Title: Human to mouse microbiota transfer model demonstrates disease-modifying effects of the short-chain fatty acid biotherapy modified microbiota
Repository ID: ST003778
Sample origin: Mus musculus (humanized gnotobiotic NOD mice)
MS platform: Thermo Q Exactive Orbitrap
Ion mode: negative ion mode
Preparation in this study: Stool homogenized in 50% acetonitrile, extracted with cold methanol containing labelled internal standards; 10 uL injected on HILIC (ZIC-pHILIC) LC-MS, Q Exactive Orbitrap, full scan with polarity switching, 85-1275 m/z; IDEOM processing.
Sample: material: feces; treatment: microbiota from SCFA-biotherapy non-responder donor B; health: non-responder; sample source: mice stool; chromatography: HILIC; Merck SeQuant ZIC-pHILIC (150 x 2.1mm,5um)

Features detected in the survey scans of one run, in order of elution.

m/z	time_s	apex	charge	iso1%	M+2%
152.917	1127	8.5e5	-	-	-
285.028	1127	5.3e5	-	-	-
355.034	1128	3.9e5	1	13	-
234.992	1128	3.1e5	-	-	-
147.030	1128	2.8e5	-	-	-
283.990	1128	2.7e5	-	-	-
264.018	1132	2.7e5	-	-	-
138.971	1143	8.3e5	-	-	-
317.051	1147	8.1e5	-	-	-
349.161	1148	9.6e5	1	17	-
381.108	1150	8.9e5	1	16	6
259.013	1150	3.4e5	1	7	-
96.960	1153	2.5e6	-	-	-
210.992	1156	6.7e5	-	-	-
254.981	1160	6.3e5	1	10	6
261.007	1160	5.0e5	1	11	-
96.970	1166	6.3e5	-	-	-
254.013	1167	7.9e5	1	12	4
317.146	1170	5.3e5	1	15	-
168.981	1177	1.2e6	1	4	5
197.009	1182	3.3e5	1	13	-
302.051	1183	9.2e5	1	13	3
169.014	1186	3.6e5	1	10	-
237.007	1190	4.0e5	1	7	-
298.024	1191	3.6e5	1	9	-
313.156	1197	3.9e5	1	24	-
288.036	1206	4.0e5	1	13	-
469.203	1215	8.7e5	1	24	-
96.960	1218	1.3e6	-	-	-
261.007	1219	1.8e6	1	12	-
514.324	1223	1.5e6	-	-	-
740.493	1223	4.0e5	-	-	-
231.992	1223	3.6e5	1	9	6
713.473	1223	3.5e5	1	41	39
487.305	1227	1.1e6	1	27	34
515.327	1227	3.9e5	-	-	-
145.098	1227	3.9e5	1	8	-
96.960	1231	1.2e6	-	-	-
397.103	1232	5.8e5	1	15	-
96.970	1232	5.5e5	-	-	-
197.009	1243	1.7e6	1	8	2
96.970	1243	5.7e5	-	-	-
245.012	1250	4.8e5	1	10	4
355.210	1250	6.0e5	1	19	-
344.182	1251	3.8e5	1	18	-
351.203	1257	2.8e5	1	18	-
381.213	1259	2.9e5	1	21	-
96.960	1260	1.2e6	-	-	-
469.203	1262	4.0e5	1	23	-
467.223	1263	2.9e5	1	26	-
427.230	1264	3.7e5	1	25	-
327.203	1265	8.1e5	-	-	-
326.172	1265	5.9e5	-	-	-
140.965	1265	4.5e5	-	-	-
398.193	1265	4.3e5	1	25	-
96.960	1268	1.2e6	-	-	-
416.203	1268	4.3e5	1	26	-
229.119	1268	3.0e5	1	16	-
360.177	1272	3.3e5	1	19	-
96.960	1273	1.1e6	-	-	-
330.167	1277	4.3e5	1	17	-
161.093	1278	5.1e5	1	7	-
342.166	1280	1.9e6	1	16	-
237.124	1281	3.6e5	1	14	-
435.209	1281	2.9e5	1	21	-
131.082	1287	7.7e5	1	6	-
287.136	1289	3.4e5	1	14	-
227.115	1292	5.0e5	1	10	-
339.130	1293	5.3e5	1	15	7
355.093	1294	2.9e5	1	18	-
134.895	1302	2.8e5	-	-	-
116.928	1304	1.0e6	-	-	-
194.906	1309	3.6e5	-	-	-
96.960	1326	6.9e5	-	-	-
96.970	1331	6.6e5	-	-	-
219.066	1332	3.7e5	1	9	-
203.089	1334	2.8e5	1	18	15
172.958	1336	4.3e5	-	-	-
270.959	1365	3.1e5	1	8	-
229.062	1407	3.5e5	-	-	-
183.112	1408	4.1e5	-	-	-
195.086	1409	3.9e5	1	9	-
131.082	1410	7.8e5	1	6	-
164.939	1562	3.6e5	-	-	-
148.962	1563	6.6e5	1	14	-
190.919	1578	3.5e5	-	-	-
134.961	1579	5.6e5	-	-	-
256.890	1608	3.1e5	-	-	-
156.943	1613	1.5e6	-	-	-
222.915	1620	5.0e5	-	-	-
167.931	1624	7.0e5	-	-	-
146.966	1625	1.0e6	-	-	-
113.035	1626	5.0e5	-	-	-
111.020	1626	3.6e5	-	-	-
293.176	1627	2.7e6	1	20	3
96.970	1627	2.1e6	-	-	-
98.967	1627	8.9e5	-	-	-
236.105	1627	7.3e5	1	13	-
137.035	1627	3.2e5	-	-	-
152.046	1627	2.7e5	-	-	-
235.953	1628	2.2e6	-	-	-
208.934	1628	1.7e6	-	-	-
313.931	1628	6.9e5	-	-	-
210.931	1628	6.2e5	-	-	-
166.983	1628	4.3e5	-	-	-
99.020	1628	4.0e5	-	-	-
157.123	1628	4.0e5	1	8	-
232.924	1628	3.8e5	-	-	-
286.911	1628	3.7e5	-	-	-
171.139	1628	3.4e5	1	11	-
256.919	1629	2.8e6	-	-	-
172.958	1629	1.6e6	-	-	-
258.916	1629	1.2e6	-	-	-
334.896	1629	9.9e5	1	18	61
98.025	1629	6.5e5	-	-	-
154.947	1629	5.0e5	-	-	-
125.035	1629	4.9e5	-	-	-
107.025	1629	4.4e5	-	-	-
140.046	1629	2.9e5	-	-	-
257.918	1629	2.6e5	-	-	-
254.882	1630	6.7e5	-	-	-
252.884	1630	5.4e5	-	-	-
121.029	1630	3.5e5	-	-	-
134.973	1630	3.4e5	-	-	-
108.020	1630	3.4e5	-	-	-
97.041	1630	3.2e5	-	-	-
95.980	1631	1.5e6	-	-	-
122.036	1631	6.1e5	-	-	-
102.056	1631	2.5e5	-	-	-
136.051	1632	6.7e5	-	-	-
134.036	1632	3.3e5	-	-	-
276.931	1632	3.1e5	-	-	-
109.040	1633	9.8e5	-	-	-
148.051	1633	4.4e5	-	-	-
92.025	1633	3.4e5	-	-	-
91.030	1633	3.1e5	-	-	-
124.051	1633	2.6e5	-	-	-
106.041	1639	1.8e6	1	6	-
107.036	1639	3.1e5	-	-	-
132.057	1639	3.0e5	-	-	-
145.052	1639	2.8e5	-	-	-
199.170	1640	2.1e6	1	14	-
224.340	1641	5.9e5	3	26	-
94.993	1641	3.9e5	-	-	-
250.993	1641	3.8e5	-	-	-
204.333	1642	1.0e6	3	26	-
533.252	1642	5.3e5	1	25	-
187.993	1642	3.5e5	-	-	-
168.050	1642	2.8e5	-	-	-
307.004	1644	3.8e5	-	-	-
224.004	1645	3.4e5	-	-	-
292.191	1646	9.8e5	-	-	-
288.156	1646	5.2e5	-	-	-
381.203	1646	5.0e5	1	28	-
495.323	1646	4.1e5	-	-	-
96.960	1646	2.7e5	-	-	-
531.254	1647	4.8e5	-	-	-
167.058	1647	3.9e5	-	-	-
235.121	1648	2.0e6	-	-	-
235.170	1648	9.1e5	-	-	-
276.196	1648	3.9e5	-	-	-
488.308	1649	9.5e5	-	-	-
220.147	1649	5.5e5	-	-	-
261.137	1649	3.3e5	-	-	-
138.019	1649	3.0e5	-	-	-
274.181	1649	2.6e5	-	-	-
206.046	1649	2.6e5	-	-	-
214.984	1650	4.2e5	-	-	-
233.154	1650	4.0e5	-	-	-
221.154	1650	2.1e6	1	16	-
228.205	1650	1.2e6	-	-	-
205.159	1650	1.1e6	1	17	-
236.126	1650	3.5e5	-	-	-
96.960	1650	2.8e5	-	-	-
489.303	1651	1.3e6	1	27	-
473.310	1651	6.1e5	1	30	-
713.472	1651	3.7e5	-	-	-
507.027	1651	2.8e5	-	-	-
159.084	1651	2.6e5	-	-	-
226.164	1652	1.4e6	1	12	-
237.124	1652	6.9e5	-	-	-
250.144	1652	5.5e5	-	-	-
246.149	1652	2.8e5	-	-	-
253.010	1653	2.0e6	2	23	-
265.147	1653	5.9e5	-	-	-
699.477	1654	3.0e5	-	-	-
103.040	1655	3.4e5	-	-	-
106.041	1688	1.4e6	-	-	-
109.041	1688	3.3e5	-	-	-
90.971	1691	2.6e5	-	-	-
536.291	1692	4.7e5	-	-	-
741.499	1701	1.1e6	-	-	-
106.041	1702	1.4e6	1	6	-
107.036	1702	2.9e5	-	-	-
761.477	1703	4.0e5	1	52	-
535.288	1705	1.4e6	-	-	-
537.287	1706	5.5e5	-	-	-
516.330	1711	6.3e5	-	-	-
214.984	1713	2.6e5	2	21	-
253.511	1714	2.8e5	-	-	-
204.333	1718	5.9e5	3	30	-
150.002	1719	1.1e6	1	10	-
106.041	1721	1.0e6	-	-	-
167.931	1739	3.1e5	-	-	-
106.041	1749	1.2e6	-	-	-
146.966	1750	1.6e6	-	-	-
106.041	1825	9.2e5	-	-	-
